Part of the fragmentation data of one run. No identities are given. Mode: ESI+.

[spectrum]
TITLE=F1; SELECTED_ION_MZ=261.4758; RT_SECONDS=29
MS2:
157.1346/23
213.0191/32
214.0238/16
215.0365/13
231.0289/26
233.0240/12
239.1069/99
243.0649/100
244.0651/27
245.0622/23

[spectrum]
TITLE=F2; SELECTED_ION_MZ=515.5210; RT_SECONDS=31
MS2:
277.0627/100
278.0647/10
279.0599/10

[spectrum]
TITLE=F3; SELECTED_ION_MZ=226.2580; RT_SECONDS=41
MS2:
154.0745/10
181.1343/20
182.1377/5
209.1292/100
210.1318/24

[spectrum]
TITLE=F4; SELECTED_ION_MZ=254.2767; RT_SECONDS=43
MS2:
167.1179/28
180.0530/4
194.1296/25
195.1132/100
195.1377/5
196.1160/13
226.1530/5
237.1344/7
247.1262/4
249.8272/5

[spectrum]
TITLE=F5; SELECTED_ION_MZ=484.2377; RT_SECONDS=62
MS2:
227.1022/39
240.1349/42
268.1276/10
286.1376/11
320.8535/11
323.1720/20
351.1656/36
369.1754/100
370.1774/18
484.2388/39

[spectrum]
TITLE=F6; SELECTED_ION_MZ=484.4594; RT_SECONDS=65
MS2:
227.1029/20
240.1346/29
241.1378/10
253.1155/100
254.1196/13
286.1395/13
341.1827/8
351.1644/24
369.1757/68
370.1802/16

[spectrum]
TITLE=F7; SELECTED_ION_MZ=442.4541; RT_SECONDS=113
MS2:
185.1687/5
213.0849/18
230.1135/100
231.1159/10

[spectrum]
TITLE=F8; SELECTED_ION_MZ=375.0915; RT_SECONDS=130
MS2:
223.1545/44
228.1123/33
231.1239/100
235.1193/40
273.1336/55
277.1501/25
281.9088/21
284.1026/38
301.1290/50
330.1901/23

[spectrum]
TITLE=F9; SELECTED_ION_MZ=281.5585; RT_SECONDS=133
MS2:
183.1498/19
223.1552/30
228.1105/15
230.1526/19
231.1246/100
235.1226/25
256.1071/42
265.1023/19
273.1363/20
277.1518/58

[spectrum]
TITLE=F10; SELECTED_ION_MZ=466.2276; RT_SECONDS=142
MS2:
261.1241/23
290.1166/10
299.1671/13
345.2133/13
360.6880/100
361.1886/28
361.6907/18
375.8698/7
383.8572/8
397.1947/8

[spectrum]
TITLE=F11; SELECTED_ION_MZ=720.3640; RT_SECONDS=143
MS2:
253.1289/11
450.2351/6
468.2446/7
577.3086/28
578.3123/13
605.3034/23
606.3033/8
623.3091/10
671.3303/7
720.3655/100

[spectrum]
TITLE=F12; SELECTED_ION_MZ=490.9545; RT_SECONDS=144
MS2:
261.1225/14
289.1589/17
303.1550/8
305.1700/6
355.1620/7
360.6869/100
361.1885/40
361.6907/12
440.2484/7
468.2436/12

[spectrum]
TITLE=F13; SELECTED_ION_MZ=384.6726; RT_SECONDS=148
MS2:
217.1185/22
235.1188/40
237.1255/32
249.0984/36
259.1346/100
266.1245/90
301.1550/17
315.1513/54
363.1764/78
363.6762/17

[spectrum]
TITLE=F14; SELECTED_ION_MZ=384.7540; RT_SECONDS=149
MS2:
207.1247/23
217.1174/21
235.1191/44
237.1260/29
249.0983/36
259.1353/86
266.1239/100
315.1530/50
363.1765/54
378.8665/38

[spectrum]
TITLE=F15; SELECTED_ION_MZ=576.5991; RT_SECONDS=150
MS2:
217.1184/28
235.1178/21
259.1343/16
266.1250/27
314.1709/100
315.1508/26
363.1763/43
419.7187/30
420.2195/15
500.2337/18

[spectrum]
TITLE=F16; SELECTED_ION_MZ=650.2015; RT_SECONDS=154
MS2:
217.1188/23
285.1013/12
314.1707/100
315.1749/14
363.1761/15
388.1678/25
388.6683/22
413.1589/12
493.2357/24
493.7364/16

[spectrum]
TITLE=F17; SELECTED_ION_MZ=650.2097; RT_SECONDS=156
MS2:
217.1189/28
285.1005/24
314.1705/100
315.1728/24
363.1767/14
388.1681/43
388.6697/21
413.1601/18
493.2374/20
493.7402/21

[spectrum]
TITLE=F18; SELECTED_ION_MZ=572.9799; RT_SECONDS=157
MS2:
217.1180/40
235.1181/16
266.1251/22
314.1694/100
349.1799/12
363.1774/28
405.7201/16
406.2180/14
419.7181/29
500.2347/16

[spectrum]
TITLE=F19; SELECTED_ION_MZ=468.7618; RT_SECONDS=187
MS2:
172.1150/31
217.1364/100
233.1296/36
261.1230/22
303.1443/31
346.1791/74
346.6798/36
400.1982/28
414.2089/28
431.2358/30

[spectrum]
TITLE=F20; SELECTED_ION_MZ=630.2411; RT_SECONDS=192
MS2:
197.1288/22
217.1183/44
244.1292/100
312.1913/35
318.1646/40
411.2588/60
412.2614/19
528.3005/19
627.3699/59
628.3715/29

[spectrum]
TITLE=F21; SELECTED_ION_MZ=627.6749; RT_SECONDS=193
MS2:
197.1289/43
217.1183/72
244.1290/20
310.2114/26
312.1917/64
318.1652/54
393.2493/24
411.2593/100
412.2628/26
528.3001/25

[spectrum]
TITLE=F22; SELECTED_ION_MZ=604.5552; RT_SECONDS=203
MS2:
227.1030/36
233.1285/36
261.1223/79
326.1707/73
344.1789/24
360.1912/53
441.2323/44
461.2380/31
489.2324/100
490.2368/31

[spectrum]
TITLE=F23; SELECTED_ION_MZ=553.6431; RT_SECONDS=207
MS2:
183.1496/6
211.1441/19
244.1296/100
245.1325/11
310.2124/7
343.1969/6
440.2491/4

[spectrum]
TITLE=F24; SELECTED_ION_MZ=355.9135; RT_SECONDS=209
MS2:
199.1795/21
211.1195/21
221.1035/18
239.1144/52
251.1509/15
290.1616/46
296.1354/100
297.1367/18
308.1714/46
314.1454/78

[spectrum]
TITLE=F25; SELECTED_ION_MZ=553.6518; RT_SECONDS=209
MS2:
211.1452/16
212.1463/7
213.1234/7
227.1015/6
244.1292/100
245.1321/15
292.2030/5
310.2133/12
343.1957/5
440.2464/5

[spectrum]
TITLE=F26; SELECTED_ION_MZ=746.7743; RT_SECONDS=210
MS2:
217.1340/29
244.1653/62
259.0745/17
328.1330/11
356.1278/16
475.1985/12
488.2846/19
489.2850/15
682.3532/100
683.3572/30

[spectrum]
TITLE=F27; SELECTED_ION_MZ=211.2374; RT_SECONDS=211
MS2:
154.0743/48
155.0806/15
155.1543/23
183.1496/100
184.1526/14

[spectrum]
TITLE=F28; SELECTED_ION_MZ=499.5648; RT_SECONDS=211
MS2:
217.1186/53
314.1704/55
315.1736/8
328.6796/15
346.1509/42
347.1533/9
363.1769/32
446.2143/28
474.2082/100
475.2103/31

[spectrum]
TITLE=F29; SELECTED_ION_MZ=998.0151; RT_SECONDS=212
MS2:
314.1702/23
363.1771/7
474.2089/53
475.2106/12
524.3058/11
571.2607/9
656.3507/19
684.3455/100
685.3484/34
686.3486/8

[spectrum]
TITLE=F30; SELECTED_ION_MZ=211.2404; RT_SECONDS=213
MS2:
154.0745/92
155.1554/35
183.1497/100

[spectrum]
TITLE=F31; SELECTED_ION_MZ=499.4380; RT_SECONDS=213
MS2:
217.1187/41
266.1244/14
272.1387/10
314.1708/45
328.6779/11
346.1510/43
363.1768/40
446.2140/25
474.2088/100
475.2115/23

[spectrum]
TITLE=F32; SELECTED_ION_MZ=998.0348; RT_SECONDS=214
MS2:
314.1700/19
446.2138/8
474.2082/47
475.2094/14
524.3065/12
571.2600/11
656.3486/21
684.3452/100
685.3482/38
686.3481/9

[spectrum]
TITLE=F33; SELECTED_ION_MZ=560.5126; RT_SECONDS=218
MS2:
169.0975/14
217.1337/5
245.1135/100
246.1165/12
316.1659/14
392.1813/12
489.2330/9

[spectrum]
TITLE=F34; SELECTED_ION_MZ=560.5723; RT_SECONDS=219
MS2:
169.0976/8
245.1131/100
246.1170/20
298.1548/7
316.1650/17
373.8771/9
392.1808/17
489.2356/7
499.2581/16
499.7588/10

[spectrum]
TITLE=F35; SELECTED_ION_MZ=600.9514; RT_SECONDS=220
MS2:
183.1251/4
217.1187/6
223.1185/6
314.1709/14
346.1494/4
439.2433/9
474.2080/9
502.2758/5
599.3286/100

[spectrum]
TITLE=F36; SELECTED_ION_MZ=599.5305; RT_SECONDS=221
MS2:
199.1817/31
211.1448/29
314.1716/28
320.1714/32
434.2688/25
439.2446/100
499.2582/76
499.7617/29
502.2730/38
582.3027/23

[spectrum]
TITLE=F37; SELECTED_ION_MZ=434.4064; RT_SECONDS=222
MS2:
216.1342/36
227.1032/18
244.1291/100
245.1314/25
270.1823/15
315.2023/28
353.2157/20
369.2496/18
412.2549/19
428.2849/21

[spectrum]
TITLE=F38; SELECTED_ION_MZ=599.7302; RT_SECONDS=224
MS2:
183.1237/24
217.1336/18
223.1199/29
320.1720/38
439.2441/100
440.2488/30
467.2389/28
502.2756/42
503.2815/18
582.3007/28

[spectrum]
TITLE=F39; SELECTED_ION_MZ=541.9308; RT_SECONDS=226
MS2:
211.1433/9
216.0966/15
216.1349/10
227.1036/12
244.1296/100
245.1318/11
369.2502/6
512.2826/8
530.2932/12
531.2927/7

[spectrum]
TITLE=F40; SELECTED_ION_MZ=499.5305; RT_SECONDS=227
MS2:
211.1434/18
217.1190/59
266.1243/17
314.1707/60
346.1513/54
363.1770/32
387.2018/20
446.2139/38
474.2077/100
475.2129/24

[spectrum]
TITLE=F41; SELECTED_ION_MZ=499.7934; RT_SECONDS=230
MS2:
217.1192/44
240.1361/19
272.1360/13
314.1705/64
346.1501/37
347.1500/11
363.1764/35
446.2133/32
474.2072/100
475.2108/25

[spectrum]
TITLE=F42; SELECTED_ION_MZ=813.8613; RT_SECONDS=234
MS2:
217.1182/15
312.1907/67
313.1949/12
318.1656/29
383.1906/13
496.2758/11
528.3008/100
529.3047/32
597.3224/71
598.3268/28

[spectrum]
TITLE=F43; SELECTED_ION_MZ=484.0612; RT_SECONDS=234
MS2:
155.0813/12
185.1653/18
213.1613/13
215.1396/59
226.1532/9
244.1305/15
254.1510/12
272.1604/100
273.1609/10
385.2439/16

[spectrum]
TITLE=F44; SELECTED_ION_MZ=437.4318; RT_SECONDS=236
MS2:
187.1444/88
215.1382/60
310.1880/87
326.7055/48
327.2129/74
397.8938/69
398.2273/100
409.9709/97
410.2197/59
410.4694/88

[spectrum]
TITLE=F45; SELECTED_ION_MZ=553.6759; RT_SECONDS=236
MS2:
211.1448/7
212.1035/7
213.0869/7
229.1562/15
230.1138/100
231.1165/14
244.1289/27
325.1864/6
343.1991/8
440.2496/7

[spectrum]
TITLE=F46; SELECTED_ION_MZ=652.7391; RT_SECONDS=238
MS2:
197.1288/8
213.1603/8
244.1302/100
245.1326/11
310.2129/22
409.2811/8
440.2506/26
441.2531/6

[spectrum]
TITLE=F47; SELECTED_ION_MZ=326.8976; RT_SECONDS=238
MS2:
169.1340/15
183.1499/5
185.1652/21
197.1284/12
211.1439/10
213.1602/25
227.1028/24
244.1295/100
245.1322/10
310.2126/9

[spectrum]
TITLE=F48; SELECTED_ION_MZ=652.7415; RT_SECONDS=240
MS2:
169.1335/4
197.1288/9
213.1603/9
244.1299/100
245.1323/13
310.2122/25
381.2847/4
409.2803/9
440.2495/28
441.2517/7

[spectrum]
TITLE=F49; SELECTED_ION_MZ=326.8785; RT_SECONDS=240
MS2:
169.1340/23
183.1500/18
185.1650/14
197.1292/25
211.1438/12
213.1586/41
227.1027/25
244.1293/100
245.1327/16
310.2127/13

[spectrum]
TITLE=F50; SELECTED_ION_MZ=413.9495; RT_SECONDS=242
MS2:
234.1387/34
239.1508/38
240.1584/70
254.1539/34
313.6926/46
342.2033/74
382.2558/61
383.2574/35
393.2232/32
410.2497/100

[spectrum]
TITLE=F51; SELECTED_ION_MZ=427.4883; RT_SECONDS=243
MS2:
185.1659/13
211.1437/4
215.1395/100
216.1423/14
229.1550/6
328.2238/4

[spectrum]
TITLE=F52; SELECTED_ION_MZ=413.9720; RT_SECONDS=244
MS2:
229.1329/36
240.1584/50
254.1518/39
313.6910/35
314.1942/38
336.2009/45
342.2021/78
368.2029/36
382.2559/88
410.2502/100

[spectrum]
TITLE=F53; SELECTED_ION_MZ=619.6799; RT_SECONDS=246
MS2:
212.1034/22
279.0973/8
296.1240/17
330.1443/4
376.1502/14
393.1771/100
394.1793/21

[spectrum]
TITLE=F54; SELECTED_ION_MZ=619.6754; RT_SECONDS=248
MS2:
212.1033/21
279.0976/11
296.1242/21
330.1439/5
376.1497/18
393.1767/100
394.1795/24
506.2592/4

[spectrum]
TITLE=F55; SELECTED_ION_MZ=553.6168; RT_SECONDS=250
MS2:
211.1443/17
212.1033/37
229.1553/100
230.1582/13
309.1447/15
325.1872/42
326.1711/14
343.1976/21
440.2499/47
441.2526/10

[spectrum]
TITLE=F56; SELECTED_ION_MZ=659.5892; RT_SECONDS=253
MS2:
217.1331/16
245.1131/100
246.1162/11
268.1644/19
364.1526/29
387.2382/11
392.1825/10
407.2112/8
489.2335/43
490.2352/18

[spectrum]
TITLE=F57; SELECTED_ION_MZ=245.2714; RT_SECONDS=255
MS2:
148.0763/9
154.0742/75
155.0777/12
172.1120/52
173.1132/11
189.1396/17
199.1248/13
201.1380/9
217.1335/100
218.1380/23

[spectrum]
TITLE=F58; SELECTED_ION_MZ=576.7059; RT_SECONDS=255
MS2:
183.1501/21
211.1444/63
223.1555/68
224.1584/9
229.1545/10
251.1507/100
252.1532/13
326.2071/66
327.2101/12
461.2851/24

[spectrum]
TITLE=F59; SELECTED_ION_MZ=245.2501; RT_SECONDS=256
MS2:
154.0749/100
172.1119/46
199.1230/11
217.1337/99
218.1376/15

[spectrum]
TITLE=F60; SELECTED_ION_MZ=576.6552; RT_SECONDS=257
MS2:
183.1495/24
211.1440/72
223.1556/78
224.1596/12
229.1552/19
251.1504/100
252.1528/17
326.2072/85
327.2106/13
461.2853/27

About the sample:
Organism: Sorangium cellulosum
Acquired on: maXis 4G
Sample: extract: culture extract; medium: P medium; method: auto-MS2; strain: So ceGT47
Dataset: Sorangium cellulosum So ce38 and So ceGT47, various media, auto-MS2 and SPL-MS2
Repository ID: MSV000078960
